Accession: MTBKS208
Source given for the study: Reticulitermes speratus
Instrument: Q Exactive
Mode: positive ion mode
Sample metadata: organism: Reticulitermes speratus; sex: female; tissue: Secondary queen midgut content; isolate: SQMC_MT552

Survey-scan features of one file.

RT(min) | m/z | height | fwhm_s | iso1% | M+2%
16.53 | 238.9072 | 3.1e4 | 21 | - | -
16.53 | 315.1414 | 3.0e4 | 39 | - | -
16.53 | 262.1652 | 3.0e4 | 27 | - | -
16.53 | 251.1642 | 2.9e4 | 18 | - | -
16.53 | 387.9517 | 2.8e4 | 85 | - | -
16.53 | 230.8896 | 2.6e4 | 21 | - | -
16.53 | 327.9535 | 2.6e4 | 26 | - | -
16.53 | 292.0283 | 2.2e4 | 39 | - | -
16.57 | 223.1485 | 1.3e5 | 1010 | - | -
16.57 | 650.4399 | 9.4e4 | 23 | 55 | -
16.57 | 331.9739 | 9.1e4 | 681 | - | -
16.57 | 390.3367 | 5.7e4 | 29 | 41 | -
16.57 | 371.1012 | 5.2e4 | 29 | - | -
16.57 | 361.9937 | 5.1e4 | 16 | - | -
16.57 | 238.0637 | 5.0e4 | 165 | - | -
16.57 | 345.0181 | 3.9e4 | 76 | - | -
16.57 | 360.9545 | 2.3e4 | 14 | - | -
16.64 | 390.3133 | 5.7e4 | 24 | - | -
16.68 | 350.3265 | 2.1e4 | 63 | - | -
16.70 | 415.3418 | 2.3e4 | 15 | - | -
16.73 | 491.2925 | 2.2e4 | 6 | - | -
16.76 | 354.3366 | 1.3e5 | 11 | 24 | -
16.78 | 236.9075 | 3.3e4 | 128 | - | -
16.84 | 270.2792 | 4.9e4 | 43 | - | -
16.89 | 513.8433 | 2.1e4 | 12 | - | -
16.93 | 268.2271 | 1.2e5 | 9 | 12 | -
16.93 | 310.2740 | 4.3e4 | 12 | - | -
16.93 | 249.1849 | 2.9e4 | 17 | - | -
16.96 | 266.2114 | 4.0e4 | 9 | - | -
16.96 | 380.2771 | 3.9e4 | 11 | - | -
16.96 | 251.2005 | 3.4e4 | 17 | - | -
16.96 | 422.2668 | 2.2e4 | 15 | - | -
16.99 | 396.2511 | 7.7e4 | 11 | - | -
16.99 | 403.3530 | 4.4e4 | 11 | - | -
16.99 | 676.2979 | 2.6e4 | 102 | - | -
16.99 | 261.9599 | 2.5e4 | 71 | - | -
16.99 | 243.1955 | 2.2e4 | 17 | - | -
16.99 | 406.8170 | 2.2e4 | 47 | - | -
17.02 | 274.2739 | 2.4e4 | 31 | - | -
17.04 | 480.2342 | 2.5e4 | 49 | - | -
17.04 | 245.1747 | 2.1e4 | 24 | - | -
17.07 | 423.4308 | 3.5e4 | 11 | - | -
17.07 | 240.9302 | 2.4e4 | 63 | - | -
17.07 | 371.3157 | 2.3e4 | 39 | - | -
17.09 | 354.8796 | 2.5e4 | 34 | - | -
17.12 | 784.4910 | 2.1e4 | 32 | - | -
17.14 | 475.3869 | 3.2e4 | 13 | - | -
17.17 | 304.1919 | 2.4e4 | 46 | - | -
17.21 | 342.9036 | 2.5e4 | 43 | - | -
17.21 | 379.0975 | 2.3e4 | 38 | - | -
17.21 | 241.2161 | 2.2e4 | 42 | - | -
17.24 | 654.3323 | 5.8e4 | 15 | - | -
17.24 | 335.0328 | 2.2e4 | 44 | - | -
17.24 | 251.0369 | 2.2e4 | 17 | - | -
17.24 | 254.8812 | 2.1e4 | 34 | - | -
17.27 | 584.4735 | 2.6e4 | 7 | - | -
17.27 | 270.9194 | 2.4e4 | 45 | - | -
17.30 | 272.9974 | 2.5e4 | 69 | - | -
17.30 | 452.3216 | 2.2e4 | 12 | - | -
17.32 | 336.3261 | 1.2e5 | 12 | 16 | -
17.32 | 376.3185 | 7.2e4 | 10 | - | -
17.32 | 224.0117 | 2.8e4 | 31 | - | -
17.32 | 388.8441 | 2.4e4 | 38 | - | -
17.32 | 395.2769 | 2.2e4 | 77 | - | -
17.35 | 652.4119 | 8.2e4 | 245 | - | -
17.35 | 399.3946 | 5.3e4 | 8 | - | -
17.35 | 323.9318 | 2.5e4 | 76 | - | -
17.35 | 834.2407 | 2.4e4 | 70 | - | -
17.35 | 285.1539 | 2.1e4 | 84 | - | -
17.50 | 540.4469 | 2.2e4 | 11 | - | -
17.53 | 565.3628 | 2.8e4 | 13 | - | -
17.56 | 554.1761 | 1.2e5 | 11 | 44 | 28
17.56 | 678.4613 | 3.7e4 | 54 | - | -
17.56 | 960.5966 | 2.6e4 | 22 | - | -
17.56 | 828.5165 | 2.3e4 | 43 | - | -
17.56 | 318.2275 | 2.3e4 | 32 | - | -
17.59 | 555.3537 | 2.5e4 | 57 | - | -
17.62 | 433.2143 | 2.4e4 | 13 | - | -
17.65 | 304.2665 | 4.3e4 | 43 | - | -
17.65 | 380.9484 | 2.4e4 | 35 | - | -
17.65 | 251.1640 | 2.4e4 | 38 | - | -
17.65 | 251.1852 | 2.3e4 | 21 | - | -
17.67 | 319.2993 | 2.9e4 | 9 | - | -
17.67 | 513.8434 | 2.5e4 | 16 | - | -
17.67 | 379.7505 | 2.3e4 | 12 | - | -
17.71 | 399.3944 | 6.4e4 | 10 | - | -
17.71 | 254.8811 | 2.2e4 | 16 | - | -
17.73 | 658.5104 | 2.5e4 | 75 | - | -
17.73 | 587.3559 | 2.3e4 | 7 | - | -
17.76 | 380.0167 | 2.7e4 | 40 | - | -
17.76 | 458.7878 | 2.1e4 | 12 | - | -
17.79 | 659.2714 | 3.8e4 | 122 | - | -
17.79 | 539.1640 | 3.1e4 | 72 | - | -
17.79 | 687.2018 | 2.7e4 | 134 | - | -
17.79 | 349.9470 | 2.5e4 | 87 | - | -
17.83 | 832.2409 | 4.1e4 | 133 | - | -
17.83 | 350.8922 | 2.3e4 | 35 | - | -
17.83 | 309.1642 | 2.3e4 | 48 | - | -
17.83 | 450.8263 | 2.2e4 | 65 | - | -
17.85 | 268.2273 | 1.1e5 | 9 | 23 | -
17.85 | 238.2165 | 9.7e4 | 11 | - | -
17.85 | 490.3177 | 5.4e4 | 14 | - | -
17.85 | 249.1848 | 4.0e4 | 14 | - | -
17.85 | 422.2667 | 3.3e4 | 10 | - | -
17.85 | 357.2358 | 3.2e4 | 45 | - | -
17.85 | 273.0944 | 3.0e4 | 20 | - | -
17.85 | 284.2221 | 2.8e4 | 12 | - | -
17.85 | 330.0083 | 2.7e4 | 28 | - | -
17.85 | 452.8726 | 2.6e4 | 39 | - | -
17.88 | 429.3690 | 5.8e4 | 7 | - | -
17.88 | 266.2114 | 4.2e4 | 10 | - | -
17.88 | 310.2739 | 4.2e4 | 9 | - | -
17.88 | 335.2220 | 2.8e4 | 50 | - | -
17.88 | 394.3525 | 2.4e4 | 26 | - | -
17.88 | 320.2347 | 2.1e4 | 16 | - | -
17.91 | 299.3057 | 9.1e4 | 10 | - | -
17.91 | 635.4116 | 6.5e4 | 48 | - | -
17.91 | 382.2040 | 5.3e4 | 10 | - | -
17.91 | 323.9571 | 2.5e4 | 23 | - | -
17.91 | 828.5168 | 2.2e4 | 16 | - | -
17.94 | 265.2526 | 6.0e4 | 12 | - | -
17.94 | 366.2312 | 4.3e4 | 9 | - | -
17.94 | 452.3948 | 2.8e4 | 8 | - | -
17.94 | 273.9167 | 2.6e4 | 43 | - | -
17.94 | 347.9462 | 2.6e4 | 18 | - | -
17.94 | 316.9394 | 2.3e4 | 20 | - | -
17.94 | 251.0468 | 2.3e4 | 129 | - | -
17.94 | 386.2538 | 2.2e4 | 124 | - | -
17.94 | 226.1591 | 2.2e4 | 34 | - | -
17.94 | 565.3628 | 2.2e4 | 63 | - | -
18.06 | 325.1775 | 3.1e4 | 16 | - | -
18.06 | 355.1056 | 2.4e4 | 110 | - | -
18.09 | 473.1322 | 9.2e4 | 241 | 31 | -
18.09 | 512.3305 | 3.1e4 | 14 | - | -
18.12 | 335.0327 | 2.7e4 | 24 | - | -
18.15 | 371.3156 | 2.6e4 | 117 | - | -
18.15 | 401.7636 | 2.2e4 | 115 | - | -
18.18 | 497.3263 | 4.9e4 | 41 | - | -
18.18 | 436.3421 | 3.3e4 | 79 | - | -
18.18 | 425.9146 | 2.7e4 | 118 | - | -
18.18 | 570.4578 | 2.4e4 | 90 | - | -
18.20 | 282.9049 | 2.6e4 | 27 | - | -
18.20 | 656.3904 | 2.3e4 | 23 | - | -
18.23 | 514.3532 | 6.4e4 | 40 | - | -
18.23 | 380.3522 | 2.2e4 | 8 | - | -
18.25 | 246.9462 | 2.4e4 | 80 | - | -
18.25 | 303.2167 | 2.2e4 | 39 | - | -
18.28 | 304.2665 | 4.2e4 | 13 | - | -
18.28 | 343.1734 | 3.2e4 | 77 | - | -
18.28 | 274.9753 | 2.3e4 | 23 | - | -
18.34 | 290.9125 | 3.2e4 | 49 | - | -
18.34 | 394.3528 | 2.6e4 | 21 | - | -
18.34 | 364.3423 | 2.4e4 | 7 | - | -
18.37 | 515.3562 | 2.5e4 | 40 | - | -
18.40 | 422.3630 | 2.9e4 | 7 | - | -
18.40 | 613.1827 | 2.7e4 | 56 | - | -
18.42 | 292.0282 | 2.2e4 | 57 | - | -
18.45 | 498.3296 | 2.2e4 | 25 | - | -
18.53 | 395.2768 | 2.5e4 | 41 | - | -
18.56 | 482.3243 | 1.0e5 | 13 | 30 | -
18.56 | 441.2524 | 6.7e4 | 11 | - | -
18.56 | 262.0502 | 4.2e4 | 163 | - | -
18.56 | 333.9743 | 3.9e4 | 41 | - | -
18.56 | 318.2557 | 2.3e4 | 13 | - | -
18.59 | 410.2115 | 3.4e4 | 9 | - | -
18.59 | 322.8683 | 2.7e4 | 60 | - | -
18.59 | 286.8918 | 2.6e4 | 15 | - | -
18.59 | 388.8441 | 2.3e4 | 48 | - | -
18.62 | 435.3945 | 4.8e4 | 16 | - | -
18.62 | 320.3162 | 2.5e4 | 14 | - | -
18.66 | 235.1904 | 2.8e4 | 13 | - | -
18.66 | 283.2826 | 2.3e4 | 29 | - | -
18.69 | 354.8796 | 2.7e4 | 93 | - | -
18.69 | 357.2357 | 2.5e4 | 38 | - | -
18.69 | 226.0121 | 2.4e4 | 63 | - | -
18.75 | 288.9219 | 4.8e4 | 120 | - | -
18.80 | 447.2302 | 2.2e4 | 38 | - | -
18.85 | 372.8829 | 2.2e4 | 97 | - | -
18.85 | 335.0326 | 2.2e4 | 36 | - | -
18.85 | 242.9253 | 2.2e4 | 29 | - | -
18.88 | 760.2211 | 6.4e4 | 187 | - | -
18.94 | 318.2558 | 2.2e4 | 14 | - | -
18.97 | 486.4154 | 4.1e4 | 8 | - | -
18.97 | 281.2473 | 2.3e4 | 22 | - | -
19.02 | 490.3177 | 4.5e4 | 18 | - | -
19.02 | 323.9318 | 2.4e4 | 59 | - | -
19.02 | 251.0008 | 2.2e4 | 93 | - | -
19.05 | 332.2795 | 4.0e4 | 41 | - | -
19.08 | 471.3264 | 3.8e4 | 11 | - | -
19.08 | 337.1671 | 3.2e4 | 10 | - | -
19.08 | 376.1935 | 2.4e4 | 13 | - | -
19.08 | 274.2739 | 2.2e4 | 55 | - | -
19.10 | 478.1783 | 2.4e4 | 10 | - | -
19.10 | 342.2638 | 2.2e4 | 142 | - | -
19.13 | 658.5102 | 2.4e4 | 62 | - | -
19.19 | 512.3307 | 3.1e4 | 20 | - | -
19.19 | 436.3420 | 2.5e4 | 37 | - | -
19.19 | 355.2842 | 2.3e4 | 31 | - | -
19.21 | 305.2155 | 2.2e4 | 23 | - | -
19.24 | 681.2535 | 2.2e4 | 25 | - | -
19.27 | 436.3786 | 1.0e5 | 10 | 30 | -
19.27 | 541.2689 | 5.4e4 | 27 | - | -
19.27 | 304.2300 | 4.2e4 | 173 | - | -
19.27 | 272.9973 | 2.4e4 | 32 | - | -
19.27 | 297.0824 | 2.3e4 | 40 | - | -
19.30 | 873.5465 | 2.3e4 | 12 | - | -
19.30 | 345.9400 | 2.2e4 | 163 | - | -
19.32 | 349.9972 | 3.1e4 | 122 | - | -
19.32 | 350.8925 | 2.9e4 | 21 | - | -
19.32 | 346.9843 | 2.9e4 | 26 | - | -
19.35 | 401.7636 | 2.5e4 | 17 | - | -
19.35 | 320.2067 | 2.4e4 | 14 | - | -
19.38 | 254.2114 | 9.6e4 | 10 | - | -
19.38 | 272.2220 | 5.3e4 | 8 | - | -
19.38 | 278.2090 | 3.6e4 | 7 | - | -
19.38 | 377.0184 | 3.0e4 | 19 | - | -
19.38 | 318.8871 | 2.3e4 | 37 | - | -
19.38 | 238.1882 | 2.1e4 | 8 | - | -
19.41 | 299.2581 | 4.2e4 | 10 | - | -
19.41 | 239.2005 | 3.5e4 | 10 | - | -
19.41 | 323.9570 | 2.1e4 | 46 | - | -
19.44 | 414.1731 | 2.2e4 | 171 | - | -
19.44 | 441.8880 | 2.1e4 | 14 | - | -
19.46 | 413.2663 | 6.2e4 | 153 | 38 | -
19.46 | 320.8687 | 3.9e4 | 72 | - | -
19.46 | 480.2342 | 3.1e4 | 32 | - | -
19.46 | 286.9266 | 2.3e4 | 21 | - | -
19.59 | 686.2006 | 8.5e4 | 17 | - | -
19.59 | 833.2424 | 8.0e4 | 22 | - | -
19.59 | 302.9342 | 5.7e4 | 17 | - | -
19.62 | 470.2793 | 1.2e5 | 10 | - | -
19.62 | 406.2928 | 1.2e5 | 12 | - | -
19.62 | 538.2668 | 1.2e5 | 12 | - | -
19.62 | 352.3208 | 9.7e4 | 13 | - | -
19.62 | 533.3412 | 9.0e4 | 18 | - | -
19.62 | 241.1798 | 9.0e4 | 15 | - | -
19.62 | 379.2489 | 8.0e4 | 15 | - | -
19.62 | 357.2358 | 7.7e4 | 15 | - | -
19.62 | 430.3644 | 7.2e4 | 10 | - | -
19.62 | 573.9002 | 7.1e4 | 42 | - | -
19.65 | 236.1620 | 1.2e5 | 10 | - | -
19.65 | 350.3051 | 1.2e5 | 8 | - | -
19.65 | 227.1643 | 1.1e5 | 12 | - | -
19.65 | 458.1615 | 6.4e4 | 26 | - | -
19.68 | 512.3925 | 1.2e5 | 13 | - | -
19.68 | 286.2374 | 1.0e5 | 15 | - | -
19.68 | 228.2322 | 8.9e4 | 22 | - | -
19.68 | 696.4374 | 7.1e4 | 27 | - | -
19.68 | 243.0430 | 4.6e4 | 21 | - | -
19.72 | 608.3858 | 9.7e4 | 220 | - | -
19.72 | 419.3158 | 7.3e4 | 32 | - | -
19.72 | 316.0017 | 5.7e4 | 64 | - | -
19.79 | 539.1638 | 3.3e4 | 55 | - | -
19.79 | 238.9072 | 3.2e4 | 10 | - | -
19.79 | 265.1319 | 2.2e4 | 53 | - | -
19.83 | 285.9689 | 3.6e4 | 35 | - | -
19.83 | 438.3791 | 2.5e4 | 31 | - | -
19.83 | 716.4861 | 2.5e4 | 22 | - | -
19.83 | 385.2198 | 2.4e4 | 29 | - | -
19.83 | 293.9613 | 2.2e4 | 37 | - | -
19.83 | 311.9456 | 2.1e4 | 53 | - | -
19.86 | 266.1226 | 2.4e4 | 12 | - | -
19.88 | 334.9597 | 2.7e4 | 7 | - | -
19.88 | 380.0168 | 2.7e4 | 27 | - | -
19.93 | 366.8653 | 3.9e4 | 55 | - | -
19.96 | 499.2054 | 2.5e4 | 51 | - | -
19.96 | 355.2843 | 2.4e4 | 33 | - | -
19.96 | 350.8924 | 2.3e4 | 27 | - | -
20.02 | 317.9851 | 3.0e4 | 55 | - | -
20.02 | 254.8811 | 2.2e4 | 51 | - | -
20.02 | 407.3326 | 2.1e4 | 41 | - | -
20.05 | 358.9953 | 2.7e4 | 24 | - | -
20.05 | 476.3065 | 2.2e4 | 24 | - | -
20.08 | 740.4646 | 2.5e4 | 35 | - | -
20.15 | 654.3321 | 1.3e5 | 11 | 39 | -
20.15 | 285.2061 | 3.0e4 | 53 | - | -
20.15 | 236.9078 | 3.0e4 | 57 | - | -
20.15 | 761.2211 | 2.8e4 | 27 | - | -
20.15 | 311.0132 | 2.2e4 | 49 | - | -
20.17 | 422.3031 | 5.7e4 | 45 | - | -
20.17 | 393.0657 | 3.4e4 | 55 | - | -
20.17 | 382.8386 | 2.5e4 | 53 | - | -
20.17 | 251.1277 | 2.2e4 | 43 | - | -
20.17 | 272.9974 | 2.2e4 | 31 | - | -
20.17 | 310.9774 | 2.2e4 | 39 | - | -
20.20 | 304.2300 | 3.5e4 | 29 | - | -
20.20 | 237.1485 | 2.3e4 | 16 | - | -
20.23 | 328.9152 | 8.2e4 | 14 | 32 | 65
20.23 | 339.9039 | 7.8e4 | 48 | - | -
20.23 | 320.8687 | 4.0e4 | 51 | - | -
20.23 | 355.8766 | 3.9e4 | 8 | - | -
20.23 | 357.8772 | 3.4e4 | 11 | - | -
20.23 | 361.9934 | 3.0e4 | 41 | - | -
20.23 | 354.8795 | 3.0e4 | 42 | - | -
20.23 | 349.9470 | 2.2e4 | 26 | - | -
20.25 | 406.3292 | 6.4e4 | 53 | - | -
20.25 | 339.3450 | 4.9e4 | 39 | - | -
20.28 | 609.3889 | 2.7e4 | 49 | - | -
20.28 | 338.9072 | 2.7e4 | 26 | - | -
20.28 | 436.9259 | 2.2e4 | 13 | - | -
20.31 | 429.4053 | 4.3e4 | 14 | - | -
20.31 | 356.2792 | 2.2e4 | 12 | - | -
20.34 | 466.3292 | 5.7e4 | 13 | - | -
20.34 | 288.9930 | 2.3e4 | 51 | - | -
20.34 | 414.1732 | 2.2e4 | 53 | - | -
20.34 | 380.9486 | 2.2e4 | 49 | - | -
20.34 | 447.2302 | 2.1e4 | 45 | - | -
20.37 | 533.8424 | 3.4e4 | 9 | - | -
20.37 | 234.9565 | 2.4e4 | 51 | - | -
20.37 | 388.8441 | 2.2e4 | 37 | - | -
20.37 | 326.9965 | 2.2e4 | 41 | - | -
20.41 | 237.1849 | 1.1e5 | 18 | 17 | -
20.41 | 315.2529 | 2.8e4 | 18 | - | -
20.41 | 226.2166 | 2.4e4 | 11 | - | -
20.41 | 251.0370 | 2.3e4 | 53 | - | -
20.41 | 274.2741 | 2.2e4 | 28 | - | -
20.44 | 425.2858 | 8.6e4 | 9 | - | -
20.44 | 299.2580 | 3.6e4 | 11 | - | -
20.44 | 239.2005 | 3.2e4 | 13 | - | -
20.44 | 278.2090 | 3.2e4 | 11 | - | -
20.44 | 343.1734 | 2.8e4 | 49 | - | -
20.44 | 474.1355 | 2.5e4 | 53 | - | -
20.44 | 292.0282 | 2.1e4 | 43 | - | -
20.47 | 350.0602 | 3.9e4 | 55 | - | -
20.47 | 330.0084 | 2.6e4 | 49 | - | -
20.47 | 226.0120 | 2.2e4 | 49 | - | -
20.49 | 225.1023 | 3.3e4 | 53 | - | -
20.49 | 394.2177 | 2.5e4 | 10 | - | -
20.49 | 305.2154 | 2.5e4 | 51 | - | -
20.49 | 283.2254 | 2.4e4 | 14 | - | -
20.51 | 373.2882 | 1.3e5 | 10 | 22 | -
20.51 | 473.1322 | 9.7e4 | 57 | - | -
20.51 | 285.2981 | 4.0e4 | 18 | - | -
20.51 | 311.9303 | 3.7e4 | 55 | - | -
20.51 | 373.9629 | 2.7e4 | 49 | - | -
20.55 | 318.9076 | 3.0e4 | 53 | - | -
20.55 | 676.2984 | 2.5e4 | 47 | - | -
20.55 | 316.9866 | 2.4e4 | 51 | - | -
20.55 | 434.8528 | 2.3e4 | 21 | - | -
20.57 | 258.2063 | 4.9e4 | 17 | - | -
20.57 | 326.2953 | 2.6e4 | 39 | - | -
20.57 | 355.8766 | 2.5e4 | 14 | - | -
20.57 | 342.9629 | 2.3e4 | 14 | - | -
20.60 | 274.9388 | 3.6e4 | 53 | - | -
20.60 | 355.1057 | 3.1e4 | 33 | - | -
20.60 | 438.3790 | 3.0e4 | 12 | - | -
20.60 | 325.1776 | 2.9e4 | 53 | - | -
20.60 | 702.5363 | 2.3e4 | 41 | - | -
20.64 | 224.9562 | 5.7e4 | 61 | - | -
20.71 | 760.2209 | 7.2e4 | 50 | - | -
20.74 | 286.2378 | 1.3e5 | 8 | - | -
20.74 | 533.3410 | 1.3e5 | 8 | - | -
20.74 | 301.1259 | 1.2e5 | 579 | - | -
20.74 | 268.2272 | 9.9e4 | 10 | - | -
20.74 | 430.3640 | 9.1e4 | 10 | - | -
20.74 | 287.0738 | 8.4e4 | 30 | - | -
20.74 | 378.2769 | 6.1e4 | 10 | - | -
20.74 | 282.2792 | 5.8e4 | 16 | - | -
20.74 | 273.1850 | 5.7e4 | 20 | - | -
20.74 | 613.1834 | 5.7e4 | 14 | - | -
20.74 | 494.2501 | 5.4e4 | 30 | - | -
20.74 | 239.1277 | 4.9e4 | 18 | - | -
20.74 | 343.1645 | 4.9e4 | 22 | - | -
20.77 | 357.2355 | 1.2e5 | 14 | - | -
20.77 | 359.9934 | 1.1e5 | 12 | - | -
20.77 | 241.1798 | 1.1e5 | 12 | - | -
20.77 | 229.1934 | 9.3e4 | 10 | - | -
20.77 | 499.4111 | 8.3e4 | 8 | - | -
20.77 | 227.1884 | 7.6e4 | 10 | - | -
20.77 | 659.2705 | 6.3e4 | 20 | - | -
20.77 | 290.9126 | 5.4e4 | 25 | - | -
20.77 | 343.2843 | 5.4e4 | 18 | - | -
20.77 | 341.9048 | 4.7e4 | 22 | - | -
20.77 | 278.9964 | 4.1e4 | 22 | - | -
20.81 | 678.4707 | 1.1e5 | 24 | - | -
20.81 | 312.1478 | 9.3e4 | 14 | - | -
20.81 | 259.0788 | 9.2e4 | 85 | - | -
20.81 | 512.3926 | 8.5e4 | 10 | - | -
20.81 | 511.8294 | 7.2e4 | 31 | - | -
20.81 | 329.1206 | 6.6e4 | 103 | - | -
20.81 | 294.1486 | 6.3e4 | 18 | - | -
20.81 | 490.3180 | 6.0e4 | 18 | - | -
20.81 | 289.2276 | 5.9e4 | 28 | - | -
20.84 | 295.0036 | 1.1e5 | 359 | - | -
20.84 | 236.1621 | 9.2e4 | 14 | - | -
20.87 | 401.2620 | 7.8e4 | 9 | - | -
20.87 | 832.2412 | 5.8e4 | 6 | - | -
20.90 | 609.3890 | 2.8e4 | 108 | - | -
20.93 | 264.9608 | 2.8e4 | 59 | - | -
20.93 | 306.8942 | 2.3e4 | 85 | - | -
20.96 | 380.9487 | 2.4e4 | 26 | - | -
20.96 | 480.2339 | 2.3e4 | 21 | - | -
20.96 | 309.9483 | 2.1e4 | 26 | - | -
20.96 | 375.0063 | 2.1e4 | 22 | - | -
21.00 | 463.4259 | 4.1e4 | 12 | - | -
21.00 | 338.9073 | 2.6e4 | 11 | - | -
21.00 | 304.2625 | 2.5e4 | 15 | - | -
21.00 | 357.8775 | 2.1e4 | 12 | - | -
21.06 | 344.9846 | 2.2e4 | 72 | - | -
21.08 | 361.9936 | 2.2e4 | 22 | - | -
